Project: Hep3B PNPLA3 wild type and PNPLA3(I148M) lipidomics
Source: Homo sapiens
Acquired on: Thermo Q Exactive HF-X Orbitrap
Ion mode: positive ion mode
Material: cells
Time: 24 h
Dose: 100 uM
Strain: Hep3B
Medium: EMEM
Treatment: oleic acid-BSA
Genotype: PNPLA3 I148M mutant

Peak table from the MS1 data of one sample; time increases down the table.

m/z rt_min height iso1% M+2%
828.646 17.43 7.1e5 51 -
674.582 17.43 7.0e5 49 -
269.226 17.45 3.0e6 26 -
1128.315 17.45 1.7e6 106 -
624.629 17.45 7.1e5 52 -
673.574 17.48 1.3e6 - -
669.628 17.48 1.1e6 36 -
1325.196 17.48 7.0e5 88 -
1283.158 17.49 6.8e6 89 41
694.634 17.49 6.3e6 52 12
699.589 17.49 5.2e6 46 -
1310.168 17.49 2.1e6 106 54
1288.112 17.49 1.8e6 87 42
715.563 17.49 1.8e6 - -
395.352 17.49 1.5e6 28 -
659.597 17.49 1.1e6 58 -
339.289 17.49 1.1e6 21 -
367.336 17.49 5.7e5 - -
1246.162 17.51 2.8e6 83 34
600.607 17.51 5.9e5 46 -
860.734 17.52 1.3e6 84 -
865.689 17.52 1.2e6 56 -
834.717 17.52 1.1e6 57 -
887.748 17.54 8.2e5 - -
891.704 17.54 7.4e5 40 -
995.910 17.55 6.1e5 80 37
902.817 17.57 2.3e6 71 -
876.801 17.57 1.6e6 62 -
907.774 17.57 5.5e5 - -
656.632 17.58 3.1e6 47 -
678.688 17.58 2.0e6 46 11
647.559 17.60 9.3e5 50 -
936.766 17.61 6.2e5 92 -
822.673 17.63 2.7e6 59 -
271.151 17.63 1.3e6 - -
673.574 17.63 1.1e6 - -
746.658 17.64 2.9e6 - -
816.649 17.64 2.1e6 61 29
676.660 17.67 7.2e6 47 12
698.642 17.67 5.4e6 49 13
658.649 17.67 5.3e6 45 15
720.698 17.67 1.2e6 55 -
786.637 17.67 6.9e5 65 -
714.616 17.67 5.2e5 - -
893.720 17.70 9.4e5 41 -
630.616 17.72 1.6e6 48 -
652.672 17.72 8.8e5 49 -
726.691 17.72 5.3e5 - -
638.647 17.75 5.2e5 47 -
1030.804 17.81 1.4e6 66 23
1056.820 17.83 5.6e6 73 29
936.767 17.83 5.2e5 - -
603.534 17.84 2.2e6 48 11
339.289 17.84 8.5e5 - -
1061.775 17.84 7.3e5 60 -
678.687 17.87 1.8e6 47 13
856.678 17.87 1.3e6 48 20
1202.334 17.87 1.2e6 102 108
383.331 17.87 1.2e6 - -
841.685 17.87 6.1e5 - -
694.682 17.89 4.7e6 50 10
862.749 17.89 3.8e6 65 -
656.630 17.89 2.7e6 44 -
688.600 17.89 2.1e6 50 15
867.704 17.89 1.9e6 52 -
836.733 17.89 1.7e6 59 26
1322.264 17.89 1.3e6 86 49
614.623 17.89 1.1e6 54 -
912.765 17.89 1.0e6 71 -
883.678 17.89 6.0e5 - -
829.716 17.90 4.0e6 55 16
840.729 17.92 8.9e5 - -
886.749 17.93 9.5e5 - -
888.708 17.95 5.6e5 72 -
834.719 17.96 1.0e6 62 -
812.677 17.96 8.0e5 - -
735.570 17.98 7.4e5 52 31
234.097 17.99 7.4e5 - -
721.580 17.99 7.4e5 39 -
762.660 17.99 6.7e5 49 -
855.743 18.01 6.6e5 - -
838.692 18.03 1.6e6 65 27
843.647 18.03 5.3e5 41 -
869.719 18.04 1.2e6 36 -
689.643 18.06 7.4e5 40 -
852.645 18.07 1.3e6 50 -
995.911 18.10 1.3e6 66 26
938.781 18.12 1.5e6 78 -
943.737 18.12 8.7e5 69 -
888.764 18.14 2.7e6 77 -
914.723 18.14 9.3e5 68 21
817.610 18.17 3.2e6 55 17
622.650 18.17 2.4e6 38 -
833.584 18.17 9.5e5 54 -
868.680 18.17 6.0e5 - -
795.628 18.18 4.9e6 60 19
839.662 18.18 2.9e6 67 18
652.660 18.18 1.2e6 50 -
854.697 18.18 6.8e5 54 -
796.699 18.18 5.6e5 57 -
895.735 18.20 5.0e6 59 -
855.744 18.20 1.3e6 70 27
911.707 18.20 1.1e6 57 29
573.487 18.20 1.0e6 50 -
864.764 18.21 5.1e6 55 -
940.739 18.21 3.3e6 65 24
917.794 18.21 3.0e6 52 -
869.720 18.21 2.8e6 51 -
1388.959 18.21 1.4e6 81 34
921.750 18.21 1.2e6 - -
945.694 18.21 1.1e6 63 -
881.759 18.21 7.7e5 65 -
885.694 18.21 7.2e5 55 -
838.748 18.23 8.6e5 72 -
1438.973 18.23 6.0e5 90 -
864.708 18.24 3.4e6 66 -
869.664 18.24 9.1e5 42 -
1276.352 18.24 8.9e5 107 -
839.697 18.24 6.0e5 - -
788.676 18.28 1.8e6 58 20
964.796 18.29 3.4e6 76 -
969.752 18.29 1.8e6 65 -
991.808 18.29 9.1e5 - -
819.647 18.29 7.6e5 62 -
985.725 18.29 6.4e5 65 -
938.780 18.31 1.7e6 71 -
894.726 18.31 7.0e5 - -
1016.769 18.31 6.7e5 86 -
1419.927 18.31 6.5e5 102 56
1414.975 18.32 5.5e6 89 41
888.765 18.32 3.2e6 65 -
664.662 18.32 1.3e6 - -
1397.948 18.32 1.0e6 68 34
646.651 18.32 9.2e5 56 -
1464.990 18.34 1.7e6 93 -
217.105 18.34 7.5e5 - -
722.666 18.35 5.7e6 49 13
727.621 18.35 2.0e6 52 -
423.383 18.35 1.2e6 28 -
696.650 18.35 1.1e6 51 -
712.645 18.35 1.0e6 - -
339.289 18.35 9.9e5 - -
738.661 18.38 3.1e6 51 13
652.660 18.38 1.2e6 34 -
946.754 18.38 8.8e5 - -
743.617 18.38 6.0e5 50 -
911.652 18.38 5.7e5 58 -
940.740 18.40 6.2e6 70 -
890.723 18.40 5.2e6 63 -
934.805 18.40 1.5e6 85 29
871.735 18.40 1.3e6 - -
945.696 18.40 1.2e6 69 -
895.679 18.40 1.1e6 68 -
852.712 18.40 7.4e5 71 -
961.669 18.40 5.4e5 - -
864.708 18.41 2.3e6 85 -
883.775 18.41 2.1e6 - -
946.826 18.41 2.0e6 29 -
1423.963 18.41 1.8e6 67 37
1445.942 18.41 1.0e6 101 62
684.662 18.41 5.5e5 - -
917.740 18.43 2.7e6 35 -
662.681 18.43 2.6e6 55 -
1491.006 18.43 2.1e6 97 -
1084.852 18.43 1.4e6 62 20
899.724 18.43 7.3e5 - -
908.788 18.43 6.3e5 76 -
785.606 18.43 5.2e5 - -
764.676 18.44 6.9e6 55 16
769.631 18.44 1.7e6 52 -
921.694 18.44 8.0e5 53 -
971.710 18.46 2.9e6 69 22
369.351 18.46 2.2e6 29 -
994.772 18.46 1.4e6 40 -
987.684 18.46 1.2e6 80 -
1058.836 18.49 3.7e6 56 21
1402.974 18.49 1.0e6 84 45
605.550 18.49 9.8e5 56 -
814.692 18.50 4.8e6 - -
887.690 18.50 1.3e6 57 20
844.681 18.50 8.4e5 - -
909.743 18.50 5.9e5 - -
776.748 18.50 5.4e5 - -
929.755 18.50 5.2e5 - -
914.781 18.52 2.7e6 57 -
830.697 18.52 1.5e6 55 -
903.662 18.52 1.5e6 53 23
1449.979 18.52 1.5e6 80 53
696.650 18.52 1.1e6 - -
898.721 18.52 1.0e6 - -
878.725 18.52 1.0e6 86 -
604.538 18.52 9.9e5 - -
905.757 18.52 8.8e5 - -
1471.958 18.52 8.3e5 90 59
599.503 18.52 7.4e5 - -
961.725 18.52 7.3e5 47 -
591.498 18.52 6.6e5 - -
861.637 18.52 6.3e5 60 -
910.749 18.52 6.3e5 - -
623.503 18.52 6.2e5 - -
